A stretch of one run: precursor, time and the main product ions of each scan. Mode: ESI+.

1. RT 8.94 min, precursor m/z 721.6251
strong (>30%): 721.6221
medium (5-30%): 59.0631 88.1129 369.3550 370.3549 451.2202 580.5341 634.6526
weak (<5%): 370.3791 576.5070

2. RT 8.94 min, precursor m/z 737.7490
strong (>30%): 737.7513
medium (5-30%): 88.1128 632.6353 650.6561
weak (<5%): 59.0623 520.4308 579.5310 702.5714 720.5123 720.5444

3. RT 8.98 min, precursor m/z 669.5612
strong (>30%): 369.3490 669.5628
medium (5-30%): 634.5914
weak (<5%): 161.1320 175.1453 283.2182 301.2112 370.3484 398.3741 651.6495

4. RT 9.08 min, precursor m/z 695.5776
strong (>30%): 369.3512 580.5381 695.5792
weak (<5%): 147.1169 161.1314 243.2118 309.2375 327.2353 660.6180 677.6780

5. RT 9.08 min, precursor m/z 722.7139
strong (>30%): 722.7129
medium (5-30%): 59.0625 425.3615
weak (<5%): 369.3543 423.3448 449.3636 479.4111 521.4614 575.4948 687.6175

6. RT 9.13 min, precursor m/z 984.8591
strong (>30%): 984.8461
medium (5-30%): 369.3524 671.5800 706.6119
weak (<5%): 88.1130 303.2293 367.3363 603.5387 949.7626 967.7346

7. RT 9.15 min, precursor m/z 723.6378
strong (>30%): 723.6442
medium (5-30%): 59.0624 663.4548
weak (<5%): 550.5038 551.3341 564.4987 607.3995 608.5710 706.5319 721.3373

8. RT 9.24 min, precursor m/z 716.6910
strong (>30%): 716.6908
medium (5-30%): 59.0628

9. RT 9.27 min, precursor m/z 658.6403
strong (>30%): 640.6265 658.6461
medium (5-30%): 360.3549 369.3478
weak (<5%): 641.5640

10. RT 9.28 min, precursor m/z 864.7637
strong (>30%): 829.7209 864.7603
medium (5-30%): 551.5059 565.4782 573.4846 577.5143 591.4966 847.7386
weak (<5%): 564.4797 811.7203

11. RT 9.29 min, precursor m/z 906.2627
strong (>30%): 906.2606
medium (5-30%): 355.0688 429.0880
weak (<5%): 207.0313 221.0828 281.0517 341.0177 415.0350 503.1085 889.2269

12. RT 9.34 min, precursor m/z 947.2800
strong (>30%): 947.2890
weak (<5%): 59.0632 664.4943 887.6025 944.7584

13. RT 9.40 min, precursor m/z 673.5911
strong (>30%): 369.3525 673.5943
medium (5-30%): 305.2442 367.3369
weak (<5%): 149.1286 161.1348 193.1932 247.2389 259.2475 367.3714

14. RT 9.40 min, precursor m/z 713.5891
strong (>30%): 439.3788 440.3828 468.4142 495.4417 496.4458
medium (5-30%): 467.4114 523.4742 524.4764
weak (<5%): 183.1740 552.5068

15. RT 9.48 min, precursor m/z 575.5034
strong (>30%): 575.5007
medium (5-30%): 149.0227 205.0849 206.0893 279.1595 280.1628
weak (<5%): 123.1196 150.0281 265.2557 558.5378

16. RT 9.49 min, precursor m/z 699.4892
strong (>30%): 699.4945
medium (5-30%): 579.5304 601.5204 664.6387
weak (<5%): 299.2652 369.3558 440.4319 447.2277 579.5532 664.6716

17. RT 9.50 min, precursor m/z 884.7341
strong (>30%): 575.5053 884.7422
medium (5-30%): 573.4891 867.7111
weak (<5%): 587.4693 599.5032 601.5218 611.4680 625.5209 849.7034

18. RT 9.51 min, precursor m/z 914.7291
strong (>30%): 601.5175 615.5007 617.5148 879.7502 897.7555
medium (5-30%): 569.4598 577.5195 595.4694 603.5370 613.4839

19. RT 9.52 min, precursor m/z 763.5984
strong (>30%): 184.0724 370.3536 467.4126 491.4065 524.4815 575.4897
medium (5-30%): 205.1541 523.4737 547.4878 761.2396

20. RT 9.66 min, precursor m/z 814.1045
strong (>30%): 184.0732 575.4971
medium (5-30%): 517.4138 541.4227 547.4611 575.5245 797.6415
weak (<5%): 265.2669 577.5503 745.4948

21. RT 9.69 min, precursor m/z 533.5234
strong (>30%): 227.1992 237.2208 255.2310
medium (5-30%): 83.0860 95.0823 143.0176 163.1466 179.1406 219.2130 473.2935

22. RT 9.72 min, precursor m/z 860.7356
strong (>30%): 860.7268
medium (5-30%): 549.4836 551.5015 843.7074
weak (<5%): 313.2749 573.4752 575.5043 577.5231 587.4684 603.5361

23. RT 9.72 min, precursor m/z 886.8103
strong (>30%): 575.5023
medium (5-30%): 577.5186 613.4827 869.7241
weak (<5%): 313.2735 573.4866 589.4816 599.5034 603.5326 851.7086

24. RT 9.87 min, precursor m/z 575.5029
strong (>30%): 575.5013
medium (5-30%): 149.0240 205.0849 279.1577 280.1622
weak (<5%): 81.0717 150.0266 206.0918 221.2196 239.2334

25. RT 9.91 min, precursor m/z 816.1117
strong (>30%): 184.0742
medium (5-30%): 516.4980 519.4453 575.4973 577.5323 798.7632
weak (<5%): 125.0013

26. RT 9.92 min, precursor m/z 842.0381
strong (>30%): 184.0766 523.4734 543.4483 551.5029 568.4189 569.4696 575.5199 603.5513 781.7776 806.6068

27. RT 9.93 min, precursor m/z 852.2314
strong (>30%): 849.6927 852.2278
medium (5-30%): 547.4674 547.7786 548.4802 548.7791 571.4586 611.8833 612.9143 849.0191

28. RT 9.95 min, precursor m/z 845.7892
strong (>30%): 546.4606 547.4727 548.4753 549.4880 550.4915 572.4761 574.4917 599.5045 600.5078 828.7164

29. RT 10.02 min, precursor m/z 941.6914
strong (>30%): 941.6987
medium (5-30%): 88.1131 630.5518
weak (<5%): 89.1166 325.2105 604.5439 628.5397 639.4998 875.7101 924.7758

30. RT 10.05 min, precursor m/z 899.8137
strong (>30%): 599.4952 600.5035 601.5111 602.5153 603.5244 604.5279 882.7550
medium (5-30%): 577.5101 598.4896 864.7394

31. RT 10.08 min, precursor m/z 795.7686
strong (>30%): 495.4414 496.4453 521.4578 522.4614 524.4764 550.4922 578.5241
medium (5-30%): 523.4731 549.4906 577.5203

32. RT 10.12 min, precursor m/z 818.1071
strong (>30%): 184.0745 518.5352 520.4459 520.5396 575.5110 781.7679 800.7751
medium (5-30%): 518.5548 519.4374 573.4982

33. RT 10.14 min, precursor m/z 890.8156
strong (>30%): 890.8069
medium (5-30%): 88.1126 577.5190 579.5354 873.7515
weak (<5%): 575.5087 586.5867 603.5364 605.5600 617.5098

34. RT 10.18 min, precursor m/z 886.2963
strong (>30%): 581.8359 886.2983
medium (5-30%): 564.5117 613.8931 867.8399
weak (<5%): 264.2695 580.8326 582.8401 588.5070 868.8474

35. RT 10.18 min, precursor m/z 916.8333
strong (>30%): 605.5522 916.8265
medium (5-30%): 88.1129 603.5373 899.7785
weak (<5%): 59.0629 264.2691 601.5203 612.6088 898.8607

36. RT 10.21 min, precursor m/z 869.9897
strong (>30%): 264.2697 548.4870 575.4985 588.5966 599.5010 855.7435
medium (5-30%): 265.2758 573.4840 598.4832 782.5882

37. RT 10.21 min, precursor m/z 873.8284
strong (>30%): 573.4877 574.4908 575.5019 576.5052 577.5182 578.5212 599.5027 600.5065 602.5212 856.7479

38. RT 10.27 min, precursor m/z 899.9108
strong (>30%): 599.5048 600.5075 601.5201 602.5229 603.5369 604.5387 626.5248 882.7643
medium (5-30%): 576.5087 598.4941

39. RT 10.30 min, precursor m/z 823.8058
strong (>30%): 523.4732 524.4762 549.4886 550.4921 552.5090 577.5203 578.5233
medium (5-30%): 522.4614 551.5044 606.5554

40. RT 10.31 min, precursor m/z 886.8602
strong (>30%): 587.5047 589.5196 599.5049 601.5197 869.7628
medium (5-30%): 575.5043 591.5355 603.5341 613.5217 868.8492

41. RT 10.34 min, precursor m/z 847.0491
strong (>30%): 547.4732 549.4883 573.4932 575.5028 601.5208
medium (5-30%): 523.4798 551.5017 579.5372 603.5474 829.7482

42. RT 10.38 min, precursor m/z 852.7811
strong (>30%): 852.7839
medium (5-30%): 552.5094 553.5046 554.5147 577.5103 578.5140 579.5157
weak (<5%): 555.5163 576.5068 580.5361

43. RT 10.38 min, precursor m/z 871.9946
strong (>30%): 574.4926 575.5109 577.5123 854.8463
medium (5-30%): 265.2735 550.4826 573.4711 576.5012 598.5105 599.4918

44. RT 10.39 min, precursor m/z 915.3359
strong (>30%): 610.8721 611.8791 612.8845 915.3326
medium (5-30%): 609.8670 613.8907
weak (<5%): 59.0633 614.8942 912.4186

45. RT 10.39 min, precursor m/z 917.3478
strong (>30%): 612.8849 613.8915 917.3456
medium (5-30%): 611.8798 614.8967
weak (<5%): 610.8790 610.9332 615.8997 914.4187

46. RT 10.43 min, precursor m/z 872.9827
strong (>30%): 575.5031 599.5039
medium (5-30%): 573.4872 577.5204 601.5189 855.7444
weak (<5%): 263.2383 551.5054 837.7272 869.9846

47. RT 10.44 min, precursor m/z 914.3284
strong (>30%): 610.8752 914.3304
medium (5-30%): 609.8680 611.8821 612.8850 613.8901 895.8625
weak (<5%): 592.5439 608.8615 896.8664

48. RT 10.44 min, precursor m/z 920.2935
strong (>30%): 614.8975 615.9000
medium (5-30%): 613.8932
weak (<5%): 612.8922 616.9044

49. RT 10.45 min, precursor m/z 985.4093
strong (>30%): 985.4184
medium (5-30%): 88.1137 102.1279
weak (<5%): 89.1146 103.0857 103.1302 601.5111 603.5552 604.5421 884.7557

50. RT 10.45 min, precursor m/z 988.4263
strong (>30%): 988.4319
medium (5-30%): 88.1127 906.7623
weak (<5%): 89.1147 601.5007 903.7974 905.7345 905.7796 907.5501

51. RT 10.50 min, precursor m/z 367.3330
strong (>30%): 88.1127 89.1157 367.3367
medium (5-30%): 159.1156 227.1777 322.3138
weak (<5%): 145.1034 199.1486 241.1975 255.2098

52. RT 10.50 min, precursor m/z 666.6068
strong (>30%): 369.3506 370.3546 371.3599 666.6103
medium (5-30%): 368.3419 649.5790
weak (<5%): 135.1191 161.1317 244.2201 367.3386

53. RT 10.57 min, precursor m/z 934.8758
strong (>30%): 934.8671
medium (5-30%): 102.1282
weak (<5%): 74.0978 88.1137 603.5319 650.6312 650.6541 678.6791 916.8849 917.7562

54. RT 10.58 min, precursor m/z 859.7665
strong (>30%): 577.5178 859.7761
medium (5-30%): 575.5069 579.5339 603.5333
weak (<5%): 313.2760 561.5177 562.5283 585.5122 841.7765

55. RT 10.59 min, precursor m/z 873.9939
strong (>30%): 574.4933 575.4971 576.5101 600.5110
medium (5-30%): 577.5153 578.5233 599.5026 602.5165 856.7375 856.7677

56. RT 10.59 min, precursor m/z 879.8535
strong (>30%): 578.5219 579.5263 580.5298 604.5394 605.5421 606.5452
medium (5-30%): 577.5156 581.5399 582.5426 862.7822

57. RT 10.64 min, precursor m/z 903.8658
strong (>30%): 601.5186 602.5213 603.5330 604.5362 605.5502 606.5523 886.7939
medium (5-30%): 578.5217 629.5497 630.5533

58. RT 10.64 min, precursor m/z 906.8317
strong (>30%): 906.8307
medium (5-30%): 604.5342 605.5392 606.5459 607.5498 608.5632
weak (<5%): 603.5285 609.5682 633.5737 889.8069

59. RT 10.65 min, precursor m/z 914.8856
strong (>30%): 593.5505 896.8743
medium (5-30%): 601.5151 613.5188 614.6212 615.5348 617.5486 630.6113 632.6367 897.7899

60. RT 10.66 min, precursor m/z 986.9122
strong (>30%): 986.9024
medium (5-30%): 102.1282
weak (<5%): 88.1137 601.5189 603.5277 968.9106 969.8187 969.8618 969.9404

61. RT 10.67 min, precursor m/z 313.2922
strong (>30%): 91.0551 149.0222 161.1249
medium (5-30%): 121.0990 163.1377 175.1417 187.1454 205.0815 217.1930 295.2211

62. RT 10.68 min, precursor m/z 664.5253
strong (>30%): 369.3524
medium (5-30%): 496.2791 552.3344 608.3878 629.5154 629.5546 647.5389
weak (<5%): 608.4125 647.5607 647.6581

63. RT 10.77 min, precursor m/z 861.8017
strong (>30%): 577.5188 579.5335 605.5502 861.7963
medium (5-30%): 564.5423 588.5397
weak (<5%): 562.5300 563.5413 587.5438 844.7885

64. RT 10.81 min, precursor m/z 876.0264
strong (>30%): 575.5029 576.5072 577.5173 578.5173 601.5185 602.5201
medium (5-30%): 603.5294 604.5344 858.7587
weak (<5%): 840.7405

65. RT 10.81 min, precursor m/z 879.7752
strong (>30%): 577.5192 578.5222 579.5344 580.5374 605.5503 606.5539
medium (5-30%): 862.7953
weak (<5%): 552.5077 608.5653 877.0104

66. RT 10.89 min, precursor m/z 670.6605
strong (>30%): 369.3530 370.3557 371.3593
weak (<5%): 135.1166 147.1155 148.1194 161.1319 162.1345 243.2114 244.2137

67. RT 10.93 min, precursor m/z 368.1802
strong (>30%): 88.1124 89.1154
medium (5-30%): 90.1168
weak (<5%): 102.1264 175.1525 205.1969 280.0956 287.2790 323.3212 326.9453

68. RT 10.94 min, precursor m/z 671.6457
strong (>30%): 370.3560 371.3593 372.3611
medium (5-30%): 303.2296 369.3519

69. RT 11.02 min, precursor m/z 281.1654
strong (>30%): 149.0238 150.0267 151.0285
medium (5-30%): 206.0889 207.0916 281.1657
weak (<5%): 121.0286 122.0322 123.0294 205.0884

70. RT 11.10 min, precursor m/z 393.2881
strong (>30%): 149.0217 150.0261 151.0275 393.2912
medium (5-30%): 167.0333 168.0337 169.0371 280.1617 281.1601
weak (<5%): 315.9144

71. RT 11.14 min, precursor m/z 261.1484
strong (>30%): 98.9770 99.9844 158.9968 159.0336 244.1317 261.1522
medium (5-30%): 88.1106 140.9636 141.0093 201.0982

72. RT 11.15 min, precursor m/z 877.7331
strong (>30%): 577.5176 578.5222 603.5325 604.5378
medium (5-30%): 576.5057 579.5282 580.5360
weak (<5%): 597.5007 621.4951 860.7883

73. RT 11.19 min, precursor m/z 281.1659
strong (>30%): 149.0231 150.0266 151.0282
medium (5-30%): 206.0899 207.0919 281.1649
weak (<5%): 121.0282 122.0322 123.0328 205.0834

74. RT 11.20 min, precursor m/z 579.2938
strong (>30%): 301.1408
medium (5-30%): 579.2935

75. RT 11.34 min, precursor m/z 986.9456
strong (>30%): 601.5183 687.6285 689.6436
medium (5-30%): 969.8859
weak (<5%): 603.5316 685.6141 691.6602 713.6450 715.6586 951.8779

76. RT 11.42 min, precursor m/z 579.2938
strong (>30%): 301.1415
medium (5-30%): 579.2895

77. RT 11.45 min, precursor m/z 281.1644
strong (>30%): 149.0238 150.0265 151.0280
medium (5-30%): 206.0901 207.0915 281.1649
weak (<5%): 121.0278 122.0323 123.0332 205.0868

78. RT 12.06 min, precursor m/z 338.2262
strong (>30%): 59.0625 338.2238
medium (5-30%): 60.0653 60.0827
weak (<5%): 88.1135 149.0233 256.2632 279.1610 303.3092 321.3136

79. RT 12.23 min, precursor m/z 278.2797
strong (>30%): 149.0229 158.0120 205.0858
medium (5-30%): 98.9752 218.0703
weak (<5%): 104.9913 121.0294 218.0349 243.1161 261.2452

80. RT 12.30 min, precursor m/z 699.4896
strong (>30%): 699.4926
medium (5-30%): 579.5353 601.5163
weak (<5%): 120.9667 639.1640

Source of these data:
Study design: Plasma from bariatric weight loss clinic patients with different glycemic status (normoglycemic, pre-diabetic, diabetic) and with or without neuropathy was profiled by untargeted metabolomics. The design allows comparing glycemic groups and neuropathy status.
Run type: pooled QC
Method: reversed-phase LC-MS positive mode QTOF
Dataset: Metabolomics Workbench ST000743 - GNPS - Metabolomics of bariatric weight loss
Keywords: Metabolomics Workbench, ST000743, MS analysis
MassIVE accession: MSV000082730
